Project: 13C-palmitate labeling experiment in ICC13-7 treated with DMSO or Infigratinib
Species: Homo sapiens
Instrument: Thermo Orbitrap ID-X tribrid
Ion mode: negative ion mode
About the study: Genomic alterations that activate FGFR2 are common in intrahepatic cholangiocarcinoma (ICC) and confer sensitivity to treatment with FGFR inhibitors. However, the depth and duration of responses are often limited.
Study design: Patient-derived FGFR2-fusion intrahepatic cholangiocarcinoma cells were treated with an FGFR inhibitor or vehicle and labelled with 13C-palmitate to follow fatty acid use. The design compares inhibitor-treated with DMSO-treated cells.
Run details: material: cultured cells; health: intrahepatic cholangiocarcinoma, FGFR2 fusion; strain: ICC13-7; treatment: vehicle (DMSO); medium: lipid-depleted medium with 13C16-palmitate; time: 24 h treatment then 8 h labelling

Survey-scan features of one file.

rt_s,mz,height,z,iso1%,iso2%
1251,230.936,1.0e5,-,-,-
1252,162.960,7.3e5,-,-,-
1252,138.942,1.7e5,-,-,-
1254,140.978,3.2e5,-,-,-
1254,161.976,2.2e5,-,-,-
1254,428.864,9.9e4,-,-,-
1255,116.960,6.2e5,1,2,6
1255,100.002,5.4e5,-,-,-
1255,165.973,4.8e5,-,-,-
1255,138.942,4.0e5,-,-,-
1255,143.991,1.6e5,1,2,-
1256,134.973,1.9e5,-,-,-
1256,420.877,1.3e5,-,-,-
1257,162.960,7.8e5,1,2,9
1257,165.973,1.9e5,-,-,-
1257,116.960,1.5e5,1,7,24
1258,212.075,4.6e5,-,-,-
1258,160.949,4.4e5,-,-,-
1258,116.960,4.3e5,1,2,8
1258,143.991,1.8e5,-,-,-
1258,439.855,1.2e5,-,-,-
1259,144.975,1.7e6,-,-,-
1259,188.939,1.3e6,-,-,-
1259,165.973,3.7e5,-,-,-
1259,116.959,2.8e5,-,-,-
1259,178.934,1.7e5,-,-,-
1259,175.043,1.6e5,-,-,-
1261,94.981,1.8e6,-,-,-
1261,143.991,2.2e5,1,4,-
1261,162.960,8.4e5,-,-,-
1261,100.002,5.3e5,-,-,-
1263,165.973,4.6e5,-,-,-
1263,178.934,1.4e5,-,-,-
1264,144.975,1.7e6,1,2,-
1264,188.939,1.3e6,-,-,-
1264,162.960,1.2e6,-,-,-
1264,138.941,2.3e5,-,-,-
1264,116.960,1.9e5,-,-,-
1264,160.950,1.3e5,1,8,27
1265,378.886,4.4e5,-,-,-
1265,377.902,3.4e5,-,-,-
1265,134.973,1.5e5,-,-,-
1265,367.895,1.3e5,-,-,-
1268,100.002,6.0e5,-,-,-
1268,116.960,1.7e5,-,-,-
1268,353.888,1.0e5,-,-,-
1268,100.986,1.8e6,1,1,4
1268,166.957,1.6e6,-,-,-
1268,188.939,1.1e6,-,-,-
1268,165.973,3.5e5,1,3,2
1270,165.973,5.0e5,1,2,2
1270,295.907,1.4e5,-,-,-
1272,161.976,2.9e5,-,-,-
1272,440.886,2.4e5,-,-,-
1272,183.984,1.9e5,-,-,-
1273,144.975,1.5e6,-,-,-
1273,165.973,5.6e5,-,-,-
1273,143.991,2.5e5,1,6,-
1274,314.900,2.0e5,-,-,-
1274,559.814,1.7e5,-,-,-
1277,105.000,2.0e5,-,-,-
1277,590.814,1.1e5,-,-,-
1277,166.957,1.7e6,1,5,-
1277,144.975,1.5e6,-,-,-
1277,188.939,1.2e6,-,-,-
1277,165.973,4.9e5,-,-,-
1277,100.002,2.4e5,1,6,-
1279,143.991,2.9e5,-,-,-
1279,161.976,2.7e5,-,-,-
1279,140.978,2.7e5,-,-,-
1279,348.387,2.4e5,-,-,-
1281,336.403,1.7e5,-,-,-
1281,183.984,1.7e5,-,-,-
1281,368.384,1.3e5,-,-,-
1281,537.832,1.1e5,-,-,-
1281,409.381,1.0e5,-,-,-
1282,100.002,7.2e5,-,-,-
1282,165.973,5.6e5,-,-,-
1282,175.043,1.6e5,-,-,-
1283,389.877,6.1e5,-,-,-
1283,484.850,5.1e5,-,-,-
1283,140.978,3.1e5,-,-,-
1283,96.988,1.8e5,-,-,-
1284,162.960,9.9e5,-,-,-
1284,100.002,1.5e5,-,-,-
1286,506.832,9.7e5,-,-,-
1286,311.930,7.4e5,-,-,-
1286,76.970,6.1e5,-,-,-
1286,143.991,3.0e5,1,6,-
1286,420.877,2.0e5,-,-,-
1286,80.012,1.0e5,-,-,-
1287,188.939,1.4e6,-,-,-
1287,165.973,5.8e5,1,4,2
1287,139.994,9.8e4,-,-,-
1288,100.002,8.0e5,1,1,-
1288,356.904,4.9e5,-,-,-
1288,377.902,4.6e5,-,-,-
1288,546.824,3.0e5,-,-,-
1288,718.760,1.7e5,-,-,-
1288,590.814,1.0e5,-,-,-
1289,162.960,1.3e6,1,5,-
1289,166.958,5.7e5,-,-,-
1289,161.976,3.1e5,-,-,-
1290,367.882,1.9e6,1,6,-
1290,100.002,6.5e5,1,1,-
1290,824.724,3.3e5,-,-,-
1290,417.894,2.5e5,-,-,-
1290,162.961,2.4e5,-,-,-
1290,665.778,1.6e5,-,-,-
1290,515.850,1.5e5,-,-,-
1290,568.832,1.4e5,-,-,-
1290,685.774,1.0e5,-,-,-
1293,161.976,2.9e5,-,-,-
1293,401.369,1.9e5,-,-,-
1293,134.973,1.5e5,-,-,-
1293,409.886,1.0e5,-,-,-
1295,440.860,1.1e6,-,-,-
1295,612.796,8.3e5,-,-,-
1295,325.904,3.0e5,-,-,-
1295,105.000,2.2e5,-,-,-
1295,356.399,2.0e5,-,-,-
1295,175.043,1.5e5,-,-,-
1295,355.920,1.4e5,-,-,-
1296,165.973,5.9e5,1,3,-
1296,100.002,3.0e5,1,10,-
1297,205.966,1.1e6,-,-,-
1297,184.968,9.6e5,-,-,-
1297,166.959,2.8e5,-,-,-
1297,336.403,1.8e5,-,-,-
1297,401.871,1.6e5,-,-,-
1297,495.841,1.2e5,-,-,-
1297,295.405,1.1e5,-,-,-
1298,162.960,9.7e5,-,-,-
1298,188.940,4.0e5,-,-,-
1299,271.938,1.1e6,-,-,-
1299,161.976,2.9e5,-,-,-
1300,100.002,7.3e5,1,2,-
1300,143.991,2.7e5,-,-,-
1302,453.850,1.3e5,-,-,-
1302,579.810,1.2e5,-,-,-
1302,162.960,9.9e5,-,-,-
1304,140.978,3.4e5,-,-,-
1304,105.000,2.5e5,-,-,-
1304,483.866,2.0e5,-,-,-
1304,526.841,1.5e5,-,-,-
1304,348.888,1.3e5,-,-,-
1304,632.792,9.9e4,-,-,-
1305,144.975,1.7e6,-,-,-
1305,162.960,1.3e6,-,-,-
1305,100.002,7.2e5,-,-,-
1305,165.973,6.2e5,-,-,-
1305,134.973,1.5e5,-,-,-
1306,336.895,6.7e5,-,-,-
1306,378.886,6.5e5,1,5,-
1306,143.991,2.7e5,1,4,-
1306,473.859,1.9e5,-,-,-
1306,389.385,1.5e5,-,-,-
1306,451.877,1.2e5,-,-,-
1306,245.958,1.0e5,-,-,-
1307,162.960,1.0e6,1,1,-
1307,166.958,6.7e5,1,11,-
1308,100.002,7.8e5,1,3,-
1308,143.991,2.8e5,1,3,-
1309,144.975,1.4e6,1,8,5
1309,162.960,1.2e6,1,1,-
1309,165.973,5.5e5,-,-,-
1309,175.043,1.5e5,-,-,-
1312,162.960,1.0e6,-,-,-
1312,161.976,3.2e5,-,-,-
1313,100.002,7.1e5,-,-,-
1313,76.970,5.5e5,-,-,-
1313,431.868,3.8e5,-,-,-
1313,367.895,2.2e5,-,-,-
1313,183.984,2.0e5,-,-,-
1313,462.868,1.8e5,-,-,-
1313,295.907,1.2e5,-,-,-
1314,166.958,1.3e6,-,-,-
1314,162.960,1.1e6,-,-,-
1314,165.973,5.7e5,1,4,-
1314,134.973,1.7e5,-,-,-
1314,175.043,1.4e5,-,-,-
1315,348.387,2.6e5,-,-,-
1315,364.879,1.2e5,-,-,-
1315,138.942,1.0e5,-,-,-
1316,100.986,1.1e6,-,-,-
1316,162.960,1.0e6,1,1,-
1316,165.974,3.3e5,-,-,-
1318,268.924,4.9e5,-,-,-
1318,166.958,1.5e6,1,6,-
1318,165.973,5.9e5,-,-,-
1318,175.043,1.5e5,-,-,-
1318,116.960,1.3e5,-,-,-
1320,272.922,1.0e6,-,-,-
1320,76.970,5.9e5,-,-,-
1320,140.978,3.5e5,-,-,-
1320,311.897,1.2e5,-,-,-
1321,162.960,1.1e6,-,-,-
1321,166.958,7.9e5,1,10,7
1321,165.973,3.1e5,-,-,-
1322,161.976,2.5e5,-,-,-
1323,166.958,1.4e6,-,-,-
1323,144.975,1.3e6,1,9,-
1323,100.002,2.1e5,-,-,-
1323,116.960,2.0e5,-,-,-
1324,160.949,2.3e5,-,-,-
1324,353.888,1.1e5,-,-,-
1325,166.957,5.8e5,-,-,-
1327,462.868,1.8e5,-,-,-
1327,100.986,1.8e6,1,4,3
1327,144.975,1.3e6,-,-,-
1327,188.939,1.2e6,-,-,-
1327,100.002,5.7e5,1,3,-
1327,165.973,3.5e5,-,-,-
1327,138.941,1.7e5,-,-,-
1327,134.973,1.4e5,-,-,-
1327,143.991,1.2e5,-,-,-
1329,397.864,1.5e5,-,-,-
1330,162.960,1.2e6,1,6,-
1331,100.002,3.7e5,1,5,-
1332,166.957,1.9e6,-,-,-
1332,144.975,1.5e6,1,7,3
1332,116.960,3.8e5,1,0,4
1332,138.941,2.8e5,-,-,-
1333,160.949,3.2e5,1,4,12
1333,140.978,3.0e5,-,-,-
1333,312.914,2.9e5,-,-,-
1333,178.934,1.6e5,-,-,-
1334,166.958,2.9e5,-,-,-
1334,116.960,1.1e5,1,1,13
1336,355.873,8.1e5,-,-,-
1336,408.855,5.0e5,1,6,-
1336,206.950,3.3e5,-,-,-
1336,375.869,3.3e5,-,-,-
1336,161.976,1.3e5,-,-,-
1336,344.882,1.2e5,-,-,-
1336,386.873,1.1e5,-,-,-
1336,428.864,1.1e5,-,-,-
1336,156.955,1.1e5,-,-,-
1337,100.986,1.8e6,-,-,-
1337,162.960,1.2e6,1,1,-
1337,116.960,5.2e5,1,0,-
1337,165.973,4.3e5,1,2,-
1338,244.906,1.5e6,-,-,-
1338,336.895,3.8e5,-,-,-
1338,100.002,3.3e5,1,6,-
1338,140.978,2.7e5,-,-,-
1338,628.770,2.1e5,-,-,-
1338,175.043,1.7e5,-,-,-
1338,397.864,1.6e5,-,-,-
1338,439.855,1.0e5,-,-,-
1338,375.882,9.9e4,-,-,-
1339,165.973,1.3e5,-,-,-
1340,182.931,4.3e5,-,-,-
1340,522.806,2.8e5,-,-,-
1341,100.986,1.4e6,1,1,-
1341,166.957,1.3e6,-,-,-
1341,144.975,1.1e6,-,-,-
1341,188.939,1.0e6,-,-,-
1341,134.973,1.9e5,-,-,-
1341,100.002,1.3e5,-,-,-
1343,94.981,1.4e6,-,-,-
1343,116.960,8.2e5,1,1,-
1343,160.949,7.4e5,-,-,-
1343,138.941,5.3e5,-,-,-
1343,178.934,3.9e5,-,-,-
1343,456.834,2.9e5,-,-,-
1343,166.959,1.7e5,-,-,-
1343,302.891,1.2e5,-,-,-
1344,122.967,1.6e6,-,-,-
1345,416.842,9.7e5,1,5,7
1345,138.941,6.9e5,-,-,-
1345,165.973,1.9e5,-,-,-
1345,394.860,1.8e5,-,-,-
1345,562.798,1.4e5,-,-,-
1345,312.876,1.0e5,-,-,-
1346,144.976,2.7e5,-,-,-
1346,166.957,2.1e5,-,-,-
1348,116.960,8.7e5,1,1,1
1348,350.870,7.7e5,1,4,10
1348,138.942,6.7e5,-,-,-
1348,500.824,2.5e5,-,-,-
1348,100.986,1.1e5,-,-,-
1348,122.967,1.5e6,-,-,-
1348,188.940,1.5e5,-,-,-
1350,160.949,8.8e5,1,2,2
1350,363.860,2.6e5,-,-,-
1350,538.780,1.4e5,-,-,-
1350,456.860,1.2e5,-,-,-
1351,116.959,3.0e5,1,2,-
1351,100.002,1.7e5,1,8,-
1351,134.973,1.4e5,-,-,-
1353,310.878,1.5e6,-,-,-
1353,116.960,1.4e6,1,1,6
1353,138.942,1.1e6,-,-,-
1353,160.949,1.1e6,1,2,-
1353,220.887,7.9e5,-,-,-
1353,372.878,2.2e5,-,-,-
1353,105.000,2.0e5,-,-,-
1353,246.904,1.5e5,-,-,-
1353,122.967,1.3e6,-,-,-
1353,100.986,2.7e5,-,-,-
1353,160.949,2.4e5,-,-,-
1355,122.967,1.8e6,-,-,-
1355,116.960,1.4e6,1,0,9
1355,182.931,1.2e6,-,-,-
1355,138.941,1.1e6,-,-,-
1355,178.934,6.2e5,-,-,-
1355,388.852,1.4e5,-,-,-
1355,266.914,1.3e5,-,-,-
1355,371.847,1.1e5,1,35,-
1356,116.959,4.1e5,1,2,29
1356,138.941,3.5e5,-,-,-
1356,175.043,2.1e5,-,-,-
1357,122.967,1.9e6,1,1,-
1357,138.941,1.3e6,-,-,-
1357,160.949,1.3e6,1,2,2
1357,288.896,5.1e5,-,-,-
1357,432.816,3.4e5,-,-,-
1357,198.905,1.5e5,-,-,-
1357,154.915,1.4e5,-,-,-
1357,516.798,1.3e5,-,-,-
1357,424.829,9.9e4,-,-,-
1360,182.931,1.2e6,-,-,-
1360,178.934,5.9e5,-,-,-
1360,206.911,2.7e5,-,-,-
1360,366.844,2.5e5,-,-,-
1360,105.000,2.0e5,-,-,-
1360,134.973,1.2e5,-,-,-
1361,138.941,3.8e5,1,4,-
1361,160.950,3.2e5,-,-,-
1361,100.985,2.1e5,1,2,-
1361,144.976,1.4e5,-,-,-
1363,144.975,1.7e6,-,-,-
1363,160.949,1.3e6,-,-,-
1363,122.968,1.3e6,1,2,-
1363,175.043,2.2e5,-,-,-
1363,138.941,1.3e6,1,1,1
1363,122.967,9.7e5,-,-,-
1363,160.949,3.0e5,-,-,-
1365,162.960,1.8e6,-,-,-
1365,220.887,1.4e6,1,2,1
1365,122.968,1.2e6,-,-,-
1365,326.851,5.0e5,-,-,-
1365,175.043,2.7e5,-,-,-
1365,448.790,1.3e5,-,-,-
1366,116.960,5.2e5,1,4,25
1366,160.949,3.5e5,-,-,-
1366,144.976,1.2e5,-,-,-
1368,144.975,1.4e6,-,-,-
1368,94.981,1.4e6,1,5,-
1368,160.949,1.3e6,-,-,-
1368,260.880,6.8e5,1,2,2
1368,304.869,3.1e5,1,3,15
1368,198.905,2.7e5,-,-,-
1368,342.825,1.5e5,-,-,-
1368,282.888,1.1e5,-,-,-
1368,122.967,8.4e5,-,-,-
1368,160.950,4.5e5,-,-,-
1368,138.941,4.0e5,-,-,-
1368,162.961,2.2e5,-,-,-
1370,160.949,1.2e6,-,-,-
1370,222.885,1.7e5,-,-,-
1371,122.968,1.0e6,1,1,-
1373,138.941,1.2e6,-,-,-
1373,166.957,1.2e6,-,-,-
1373,76.970,5.8e5,-,-,-
1373,178.934,4.1e5,-,-,-
1373,72.970,3.0e5,-,-,-
1373,236.861,1.5e5,-,-,-
1373,320.843,1.1e5,-,-,-
1374,122.967,7.6e5,1,2,1
1374,160.949,5.5e5,1,3,5
1374,100.986,2.6e5,-,-,-
1374,144.975,2.0e5,-,-,-
1375,144.975,9.7e5,-,-,-
1375,162.960,9.6e5,-,-,-
1375,122.968,7.9e5,1,2,1
1376,122.967,5.5e5,-,-,-
1376,116.960,5.4e5,1,3,12
1378,220.887,1.2e6,-,-,-
1378,138.941,1.0e6,-,-,-
1378,122.968,6.6e5,-,-,-
1378,162.960,1.3e5,-,-,-
1379,122.967,4.8e5,-,-,-
1379,160.949,3.5e5,-,-,-
1379,138.942,2.8e5,-,-,-
1380,94.981,1.5e6,-,-,-
1380,138.941,9.8e5,-,-,-
1380,160.949,9.7e5,1,1,6
1380,166.957,8.3e5,-,-,-
1380,162.960,7.7e5,-,-,-
1380,212.075,7.2e5,-,-,-
1380,175.043,3.5e5,-,-,-
1380,154.915,1.2e5,-,-,-
1381,118.958,1.2e5,1,2,-
1383,94.981,1.5e6,-,-,-
1383,160.949,1.1e6,1,1,5
1383,90.971,1.5e5,-,-,-
1386,78.959,1.7e5,-,-,-
1386,156.943,1.0e5,-,-,-
